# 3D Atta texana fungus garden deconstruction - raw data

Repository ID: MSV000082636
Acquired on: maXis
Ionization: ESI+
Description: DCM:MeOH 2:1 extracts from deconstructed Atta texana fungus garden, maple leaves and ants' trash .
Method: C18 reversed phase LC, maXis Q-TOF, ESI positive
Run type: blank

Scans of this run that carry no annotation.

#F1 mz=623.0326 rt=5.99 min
{"ions": [[204.9734, 35], [269.9377, 69], [287.9482, 46], [289.9438, 76], [290.9289, 55], [291.9388, 50], [309.9537, 39], [329.9568, 44], [331.9535, 114], [333.9507, 33], [349.9641, 34], [351.9602, 107], [352.9444, 35], [353.9566, 49], [373.9637, 63], [393.9715, 211], [395.9674, 62], [413.9777, 174], [415.9738, 132], [416.9599, 32], [455.9876, 185], [457.9841, 81], [475.9920, 243], [477.9894, 410], [540.0056, 999], [541.0086, 134], [558.0162, 378], [559.0175, 41], [623.0314, 845]]}

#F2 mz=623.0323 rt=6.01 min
{"ions": [[125.9911, 37], [269.9366, 42], [287.9486, 40], [289.9433, 68], [290.9286, 39], [291.9387, 42], [329.9579, 34], [331.9547, 138], [333.9482, 56], [349.9637, 44], [351.9605, 100], [352.9497, 34], [353.9559, 44], [373.9641, 47], [393.9704, 249], [395.9670, 52], [413.9755, 152], [415.9725, 118], [455.9879, 192], [457.9817, 74], [475.9919, 226], [477.9901, 405], [478.9907, 46], [540.0073, 999], [541.0090, 113], [558.0167, 372], [559.0207, 53], [602.0224, 36], [623.0328, 854]]}

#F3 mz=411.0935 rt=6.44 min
{"ions": [[161.1390, 14], [167.0398, 10], [167.0548, 15], [169.0409, 13], [201.1317, 12], [209.0310, 15], [210.0375, 14], [221.0183, 13], [223.0777, 17], [224.0617, 38], [225.0450, 67], [226.0486, 78], [227.0407, 84], [228.0381, 40], [228.0706, 10], [229.0407, 17], [232.9464, 10], [248.8635, 9], [283.0493, 15], [284.0478, 12], [288.0060, 9], [300.0597, 18], [301.0554, 22], [302.0592, 41], [303.0549, 31], [327.2318, 12], [327.2671, 12], [411.0923, 999]]}

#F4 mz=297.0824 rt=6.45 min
{"ions": [[225.0425, 351], [226.0401, 38], [227.0225, 41], [227.0384, 46], [248.9906, 50], [265.0185, 182], [266.0215, 62], [267.0001, 472], [267.9987, 142], [268.9958, 59], [281.0523, 326], [282.0505, 71], [283.0303, 999], [284.0319, 250], [285.0261, 131]]}

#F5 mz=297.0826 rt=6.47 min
{"ions": [[207.0332, 43], [225.0432, 407], [226.0466, 56], [227.0243, 122], [229.0194, 58], [247.0117, 120], [248.9892, 67], [265.0214, 109], [266.0188, 58], [267.0004, 438], [268.0006, 117], [268.9973, 31], [269.0196, 35], [281.0500, 143], [282.0488, 41], [283.0303, 999], [284.0289, 174], [285.0244, 125]]}

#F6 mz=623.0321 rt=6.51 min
{"ions": [[245.9370, 44], [269.9372, 40], [287.9469, 43], [289.9422, 116], [290.9278, 34], [291.9385, 40], [329.9577, 44], [331.9533, 146], [333.9478, 41], [351.9608, 98], [352.9437, 33], [353.9581, 58], [371.9695, 34], [373.9624, 39], [391.9752, 34], [393.9703, 243], [395.9682, 54], [413.9767, 146], [415.9720, 180], [455.9860, 210], [457.9843, 51], [475.9935, 255], [476.9949, 34], [477.9891, 442], [478.9877, 39], [540.0057, 999], [541.0084, 122], [558.0163, 361], [559.0208, 47], [623.0322, 879]]}

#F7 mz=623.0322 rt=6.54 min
{"ions": [[125.9918, 43], [269.9393, 42], [287.9470, 38], [289.9428, 62], [290.9292, 56], [291.9381, 43], [329.9586, 49], [331.9552, 113], [333.9490, 57], [351.9593, 92], [353.9559, 37], [373.9618, 48], [393.9707, 241], [395.9680, 56], [413.9762, 168], [415.9720, 135], [455.9870, 180], [457.9851, 66], [475.9957, 234], [477.9892, 440], [478.9895, 39], [540.0054, 999], [541.0071, 86], [558.0173, 336], [623.0309, 940]]}

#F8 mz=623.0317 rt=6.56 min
{"ions": [[125.9923, 35], [267.9396, 41], [269.9382, 49], [274.9329, 39], [287.9476, 51], [289.9439, 65], [290.9294, 55], [291.9409, 38], [309.9536, 37], [311.9468, 39], [329.9572, 46], [331.9537, 110], [351.9588, 92], [352.9421, 40], [353.9558, 41], [373.9607, 65], [391.9757, 38], [393.9691, 249], [395.9677, 43], [413.9794, 125], [415.9723, 168], [416.9562, 34], [455.9869, 196], [457.9827, 78], [475.9928, 263], [477.9894, 377], [478.9874, 48], [540.0057, 999], [541.0075, 133], [558.0178, 306], [559.0189, 37], [623.0321, 963]]}

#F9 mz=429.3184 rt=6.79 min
{"ions": [[107.0509, 60], [121.0365, 51], [164.9371, 72], [179.0469, 61], [179.1057, 64], [181.0394, 58], [185.1315, 68], [329.1663, 51], [329.9527, 51], [409.2896, 56], [429.3165, 999]]}

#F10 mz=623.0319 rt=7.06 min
{"ions": [[125.9923, 35], [245.9358, 40], [269.9373, 46], [274.9341, 44], [287.9473, 67], [289.9440, 83], [290.9264, 36], [291.9383, 42], [311.9471, 40], [329.9595, 41], [331.9539, 129], [333.9500, 55], [349.9637, 33], [351.9600, 107], [353.9544, 66], [371.9660, 33], [373.9710, 36], [391.9756, 38], [393.9696, 236], [395.9693, 35], [411.9799, 33], [413.9761, 164], [415.9718, 140], [455.9885, 190], [457.9829, 69], [475.9941, 253], [477.9890, 357], [478.9861, 47], [540.0068, 999], [541.0090, 105], [558.0165, 377], [559.0191, 43], [623.0312, 940]]}

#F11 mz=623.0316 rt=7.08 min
{"ions": [[204.9738, 34], [269.9367, 42], [287.9474, 61], [289.9460, 80], [290.9256, 54], [291.9417, 62], [311.9491, 37], [329.9587, 45], [331.9525, 112], [333.9470, 32], [351.9602, 71], [352.9462, 43], [353.9563, 64], [373.9633, 39], [393.9703, 243], [395.9678, 57], [413.9763, 111], [415.9730, 127], [455.9872, 194], [457.9845, 72], [475.9932, 212], [477.9891, 405], [478.9935, 36], [494.0044, 41], [540.0057, 999], [541.0098, 111], [558.0172, 302], [559.0187, 35], [623.0326, 853]]}

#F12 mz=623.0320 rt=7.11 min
{"ions": [[204.9731, 43], [245.9362, 40], [269.9372, 54], [274.9317, 35], [287.9475, 74], [289.9435, 83], [291.9404, 46], [329.9581, 57], [331.9562, 115], [351.9609, 97], [353.9537, 56], [373.9617, 67], [393.9715, 255], [395.9676, 52], [411.9796, 44], [413.9769, 148], [415.9730, 150], [455.9864, 250], [457.9818, 99], [475.9951, 253], [476.9967, 35], [477.9900, 427], [478.9861, 59], [496.0013, 36], [540.0067, 999], [541.0092, 115], [558.0176, 348], [559.0211, 36], [623.0319, 904]]}

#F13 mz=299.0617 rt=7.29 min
{"ions": [[192.9791, 47], [207.0352, 44], [225.0425, 351], [226.0432, 55], [227.0245, 89], [229.0085, 39], [248.9899, 105], [249.9885, 36], [265.0198, 187], [266.0207, 98], [266.9984, 727], [267.9991, 216], [268.9941, 115], [270.0037, 30], [281.0520, 237], [282.0535, 80], [283.0305, 799], [284.0316, 315], [285.0285, 154], [286.0176, 29], [299.0623, 999]]}

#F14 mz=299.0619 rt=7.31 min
{"ions": [[109.0989, 33], [137.0607, 32], [148.0917, 46], [158.0717, 30], [160.9600, 47], [192.9921, 32], [225.0418, 275], [226.0468, 59], [227.0244, 53], [229.9996, 53], [247.0129, 92], [248.9993, 87], [257.0869, 38], [264.1766, 30], [265.0196, 185], [266.0077, 37], [266.9966, 597], [267.9995, 172], [268.9942, 90], [281.0470, 118], [282.0515, 95], [283.0313, 870], [284.0326, 397], [285.0259, 190], [286.0188, 32], [297.1729, 45], [299.0613, 999]]}

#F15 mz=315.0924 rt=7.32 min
{"ions": [[131.0651, 55], [147.0836, 50], [157.0989, 55], [168.1349, 61], [169.1123, 56], [207.0316, 116], [209.0163, 74], [225.0442, 996], [226.0426, 399], [227.0197, 125], [227.0415, 160], [247.0189, 116], [248.9902, 87], [250.0365, 72], [253.0505, 53], [265.0234, 152], [266.0158, 105], [267.0014, 599], [267.9978, 306], [268.2596, 50], [268.9965, 177], [269.9872, 57], [281.0481, 123], [282.0521, 74], [283.0311, 999], [284.0298, 253], [285.0276, 291], [299.0619, 876], [300.0606, 179], [301.0620, 165]]}

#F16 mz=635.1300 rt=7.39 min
{"ions": [[109.1056, 80], [178.0121, 55], [196.0011, 81], [215.1728, 55], [223.0704, 102], [242.1452, 80], [285.0134, 134], [300.0574, 77], [301.2899, 55], [304.0130, 56], [310.3052, 55], [321.0779, 59], [345.1614, 73], [355.0818, 65], [356.0704, 69], [357.0594, 59], [365.8896, 66], [367.0089, 56], [414.9857, 56], [423.1323, 84], [445.1915, 61], [633.4550, 117], [635.1263, 999]]}

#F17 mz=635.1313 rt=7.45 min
{"ions": [[117.0813, 26], [121.1019, 18], [151.0785, 21], [199.1452, 17], [201.1196, 16], [224.0662, 25], [225.0416, 49], [226.0625, 29], [227.0414, 22], [282.0440, 18], [285.0152, 30], [286.0113, 30], [287.0164, 20], [299.0598, 46], [300.0657, 33], [301.0594, 94], [323.9576, 17], [346.9733, 20], [354.1307, 21], [355.0699, 47], [356.0661, 60], [357.0648, 81], [358.0715, 77], [361.0184, 27], [362.0364, 16], [363.0302, 21], [418.2879, 16], [449.0995, 27], [463.0127, 19], [577.1033, 24], [607.9677, 25], [618.1305, 23], [633.4539, 18], [635.1285, 999]]}

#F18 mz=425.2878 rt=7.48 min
{"ions": [[108.0826, 78], [121.1022, 65], [145.1021, 69], [175.0354, 58], [186.1376, 94], [189.0521, 54], [217.1959, 80], [221.1838, 58], [226.9574, 48], [231.0468, 45], [311.1474, 58], [333.1285, 49], [339.0472, 46], [425.2869, 999]]}

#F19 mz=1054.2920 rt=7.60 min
{"ions": [[151.0455, 62], [167.0535, 121], [223.0633, 63], [225.0410, 187], [231.0796, 62], [236.1029, 82], [239.0959, 705], [242.0928, 62], [281.0461, 95], [285.0086, 59], [295.1050, 162], [296.1061, 65], [297.0999, 70], [299.0622, 999], [300.0675, 62], [301.0450, 68], [302.0547, 112], [313.1215, 77], [346.9092, 61], [355.0678, 587], [356.0751, 290], [357.0680, 69], [359.0284, 375], [360.0221, 110], [361.0178, 71], [374.0827, 61], [375.0913, 67], [415.0253, 80], [419.0152, 74], [429.1029, 289], [430.0957, 77], [475.0161, 73], [490.0461, 79], [503.1123, 94], [504.1113, 72], [577.1336, 62]]}

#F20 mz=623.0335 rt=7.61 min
{"ions": [[125.9929, 33], [245.9373, 36], [269.9351, 42], [287.9499, 33], [289.9428, 70], [290.9288, 60], [291.9385, 39], [309.9522, 32], [311.9487, 47], [329.9571, 44], [331.9534, 121], [333.9474, 54], [349.9657, 34], [351.9612, 102], [353.9547, 53], [371.9672, 36], [373.9629, 42], [393.9702, 238], [395.9673, 43], [413.9732, 125], [415.9730, 154], [455.9875, 193], [457.9802, 70], [475.9926, 243], [477.9890, 360], [478.9888, 51], [540.0052, 999], [541.0075, 135], [558.0161, 315], [559.0170, 52], [623.0300, 787]]}

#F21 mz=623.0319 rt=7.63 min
{"ions": [[125.9919, 68], [204.9759, 56], [247.9359, 38], [269.9386, 61], [274.9322, 41], [287.9504, 57], [289.9434, 75], [290.9280, 48], [291.9406, 49], [311.9505, 43], [329.9563, 45], [331.9542, 165], [333.9479, 53], [349.9662, 45], [351.9619, 99], [353.9542, 46], [371.9721, 40], [393.9717, 253], [395.9664, 52], [411.9814, 41], [413.9773, 200], [415.9734, 159], [455.9884, 238], [457.9862, 84], [475.9931, 273], [477.9898, 443], [478.9828, 40], [540.0063, 999], [541.0084, 159], [558.0175, 394], [559.0214, 61], [623.0314, 979]]}

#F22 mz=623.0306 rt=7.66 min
{"ions": [[125.9912, 60], [245.9354, 42], [247.9308, 40], [267.9402, 37], [269.9349, 41], [287.9485, 76], [289.9427, 75], [290.9282, 47], [291.9396, 45], [309.9498, 36], [311.9474, 38], [329.9580, 48], [331.9543, 159], [333.9477, 55], [351.9590, 118], [352.9449, 45], [353.9571, 70], [373.9602, 61], [391.9789, 48], [393.9701, 259], [395.9675, 52], [411.9803, 40], [413.9767, 189], [414.9593, 39], [415.9723, 177], [455.9845, 226], [456.9901, 37], [457.9828, 63], [475.9939, 271], [477.9888, 386], [478.9841, 41], [540.0061, 999], [541.0087, 115], [558.0167, 350], [559.0217, 49], [623.0317, 868]]}

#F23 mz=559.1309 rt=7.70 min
{"ions": [[167.0536, 8], [207.0318, 6], [223.0642, 72], [224.0650, 29], [225.0489, 67], [226.0449, 43], [227.0410, 60], [228.0422, 12], [229.0183, 6], [229.0387, 6], [268.9958, 14], [281.0525, 7], [282.0548, 7], [283.0474, 11], [285.0117, 38], [286.0108, 28], [287.0085, 55], [288.0084, 18], [299.0618, 52], [300.0623, 38], [301.0595, 101], [302.0608, 29], [303.0201, 10], [303.0546, 8], [304.0204, 6], [305.0208, 12], [306.0189, 7], [355.0701, 29], [356.0706, 35], [357.0680, 93], [358.0686, 41], [359.0667, 16], [361.0287, 8], [373.0958, 14], [375.0807, 9], [559.1309, 999]]}

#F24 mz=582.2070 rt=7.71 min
{"ions": [[149.0464, 76], [167.0559, 477], [168.0548, 56], [169.0532, 51], [223.0637, 235], [224.0624, 110], [225.0422, 295], [226.0387, 40], [239.0953, 180], [240.0975, 66], [241.0897, 48], [267.0025, 61], [281.0537, 199], [282.0515, 106], [285.0113, 75], [286.0082, 47], [299.0624, 999], [300.0629, 471], [301.0620, 261], [302.0589, 61], [303.0147, 42], [317.0743, 41], [341.0215, 49], [344.9755, 172], [346.9781, 63], [347.9792, 50], [355.0706, 466], [356.0726, 94], [357.0692, 41], [359.0272, 180], [360.0271, 128], [361.0240, 100], [371.0969, 100], [415.0333, 100], [416.0355, 67], [417.0376, 43]]}

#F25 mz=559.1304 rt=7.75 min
{"ions": [[167.0560, 37], [168.0589, 14], [209.0461, 12], [223.0620, 70], [224.0631, 85], [225.0453, 246], [226.0436, 62], [227.0398, 140], [228.0425, 36], [267.0028, 13], [267.9989, 24], [268.9961, 19], [269.9744, 14], [270.9723, 19], [285.0137, 71], [286.0100, 64], [287.0096, 104], [288.0096, 46], [289.0053, 16], [299.0590, 67], [300.0642, 117], [301.0593, 167], [302.0584, 36], [303.0171, 18], [303.0557, 13], [305.0158, 48], [355.0702, 23], [356.0690, 47], [357.0691, 87], [358.0669, 37], [359.0642, 21], [360.0539, 16], [361.0246, 27], [373.0933, 17], [374.0899, 29], [559.1317, 999]]}

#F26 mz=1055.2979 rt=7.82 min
{"ions": [[149.0431, 96], [167.0575, 171], [221.0815, 160], [225.0438, 456], [239.0961, 999], [240.0939, 181], [241.0897, 126], [281.0499, 181], [283.0529, 62], [295.1041, 199], [299.0613, 984], [300.0602, 145], [301.0602, 131], [315.1107, 62], [341.0126, 69], [355.0699, 881], [356.0682, 610], [357.0633, 146], [359.0309, 373], [360.0240, 191], [361.0263, 102], [369.1225, 220], [373.0802, 171], [415.0308, 184], [416.0425, 100], [417.0370, 98], [418.9865, 69], [420.0042, 145], [429.0890, 402], [430.0867, 145], [447.0966, 75], [474.9961, 68], [503.1077, 205], [504.1089, 95], [505.1078, 69], [578.1235, 72]]}

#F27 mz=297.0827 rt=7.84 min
{"ions": [[225.0435, 337], [226.0445, 54], [227.0233, 67], [229.0040, 35], [248.9902, 53], [265.0195, 144], [266.0228, 40], [266.9988, 559], [267.9999, 148], [268.9994, 60], [281.0508, 220], [282.0514, 73], [283.0312, 999], [284.0312, 267], [285.0286, 123]]}

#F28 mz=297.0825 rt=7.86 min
{"ions": [[207.0317, 52], [225.0434, 401], [226.0410, 122], [227.0229, 80], [227.0450, 40], [248.9925, 34], [249.9914, 51], [265.0195, 301], [266.0223, 60], [267.0001, 740], [268.0020, 94], [268.9999, 90], [281.0501, 143], [283.0309, 999], [284.0310, 268], [285.0305, 188]]}

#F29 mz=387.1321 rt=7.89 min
{"ions": [[147.0663, 52], [149.0452, 273], [167.0554, 999], [168.0563, 126], [169.0538, 49], [225.0435, 101], [267.0017, 32], [281.0513, 122], [283.0301, 207], [284.0291, 52], [299.0622, 849], [300.0622, 192], [301.0593, 130]]}

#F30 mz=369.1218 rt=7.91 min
{"ions": [[147.0637, 89], [149.0455, 276], [150.0469, 57], [167.0560, 999], [168.0567, 160], [169.0524, 59], [225.0440, 43], [226.0445, 31], [265.0196, 90], [266.9973, 71], [268.0005, 33], [281.0517, 104], [283.0311, 254], [284.0332, 73], [285.0279, 69], [299.0618, 689], [300.0641, 147], [301.0621, 76]]}
